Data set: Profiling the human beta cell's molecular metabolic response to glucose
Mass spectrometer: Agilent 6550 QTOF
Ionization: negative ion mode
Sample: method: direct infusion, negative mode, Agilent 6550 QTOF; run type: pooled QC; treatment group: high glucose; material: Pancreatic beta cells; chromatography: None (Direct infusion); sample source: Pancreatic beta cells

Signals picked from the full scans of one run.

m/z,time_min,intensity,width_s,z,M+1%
298.943,0.18,8.5e5,7,1,6
410.323,0.18,1.9e5,7,-,-
353.008,0.18,1.6e5,7,1,9
410.967,0.18,1.1e5,6,-,-
412.964,0.18,1.0e5,6,-,-
470.922,0.18,9.6e4,6,-,-
311.023,0.18,9.4e4,7,-,-
89.024,0.18,7.5e4,11,-,-
468.925,0.18,7.0e4,5,-,-
302.870,0.18,6.2e4,8,-,-
454.952,0.18,5.9e4,6,-,-
630.725,0.18,5.7e4,6,-,-
662.666,0.18,5.5e4,6,-,-
488.790,0.18,5.4e4,6,-,-
318.840,0.18,4.9e4,6,-,-
472.919,0.18,4.9e4,4,-,-
502.764,0.18,4.7e4,6,-,-
438.982,0.18,4.7e4,8,-,-
678.636,0.18,4.6e4,5,-,-
472.819,0.18,4.4e4,8,-,-
320.837,0.18,4.3e4,6,3,58
536.932,0.18,4.3e4,7,-,-
554.899,0.18,3.7e4,6,-,-
297.152,0.18,3.6e4,7,-,-
522.958,0.18,3.6e4,8,-,-
444.806,0.18,3.2e4,6,-,-
404.814,0.18,3.2e4,6,-,-
496.940,0.18,3.2e4,6,-,-
168.989,0.18,2.9e4,9,-,-
420.784,0.18,2.8e4,5,-,-
280.953,0.18,2.8e4,8,-,-
410.737,0.18,2.7e4,4,-,-
568.872,0.18,2.7e4,4,-,-
418.788,0.18,2.7e4,5,-,-
512.811,0.18,2.7e4,7,-,-
512.911,0.18,2.7e4,5,-,-
454.185,0.18,2.6e4,9,-,-
530.878,0.18,2.6e4,4,-,-
396.763,0.18,2.5e4,4,-,-
880.758,0.18,2.5e4,5,-,-
510.914,0.18,2.4e4,5,-,-
673.044,0.18,2.4e4,6,-,-
522.728,0.18,2.3e4,5,-,-
596.887,0.18,2.2e4,5,-,-
896.728,0.18,2.1e4,4,-,-
456.949,0.18,2.1e4,5,-,-
354.775,0.18,2.1e4,3,-,-
486.896,0.18,2.0e4,3,-,-
556.896,0.18,2.0e4,4,-,-
357.002,0.18,2.0e4,6,-,-
882.755,0.18,2.0e4,4,-,-
416.979,0.18,1.9e4,7,-,-
460.776,0.18,1.9e4,5,-,-
478.743,0.18,1.8e4,3,-,-
426.215,0.18,1.7e4,4,-,-
534.705,0.18,1.7e4,3,-,-
338.804,0.18,1.7e4,4,-,-
664.894,0.18,1.7e4,6,-,-
680.864,0.18,1.7e4,5,-,-
644.798,0.18,1.7e4,3,-,-
420.249,0.18,1.5e4,8,-,-
866.785,0.18,1.5e4,4,-,-
622.905,0.18,1.5e4,5,-,-
616.750,0.18,1.5e4,4,-,-
570.771,0.18,1.5e4,6,-,-
756.689,0.18,1.4e4,4,-,-
215.033,0.19,1.0e6,8,1,9
92.928,0.19,7.5e5,6,-,-
94.925,0.19,5.5e5,6,-,-
61.988,0.19,2.5e5,6,-,-
437.240,0.19,2.5e5,6,1,24
955.971,0.19,2.2e5,6,1,21
96.922,0.19,1.1e5,6,-,-
252.831,0.19,1.0e5,5,-,-
268.801,0.19,8.4e4,4,-,-
250.834,0.19,8.4e4,6,-,-
421.142,0.19,8.2e4,6,1,25
394.996,0.19,7.4e4,8,-,-
234.863,0.19,7.4e4,6,-,-
236.860,0.19,7.3e4,6,-,-
135.045,0.19,6.8e4,9,-,-
218.893,0.19,6.7e4,7,-,-
486.793,0.19,6.5e4,7,-,-
452.955,0.19,6.1e4,6,-,-
360.828,0.19,5.9e4,6,-,-
646.695,0.19,5.9e4,6,-,-
266.804,0.19,5.6e4,4,-,-
254.827,0.19,5.4e4,4,-,-
270.798,0.19,5.3e4,4,-,-
628.728,0.19,5.3e4,6,-,-
378.795,0.19,5.3e4,6,-,-
362.825,0.19,5.2e4,6,-,-
504.760,0.19,5.1e4,6,-,-
614.754,0.19,4.8e4,7,3,63
376.799,0.19,4.7e4,6,-,-
171.012,0.19,4.6e4,7,-,-
220.890,0.19,4.5e4,6,-,-
664.663,0.19,4.2e4,5,-,-
520.731,0.19,4.2e4,5,-,-
680.633,0.19,4.1e4,5,-,-
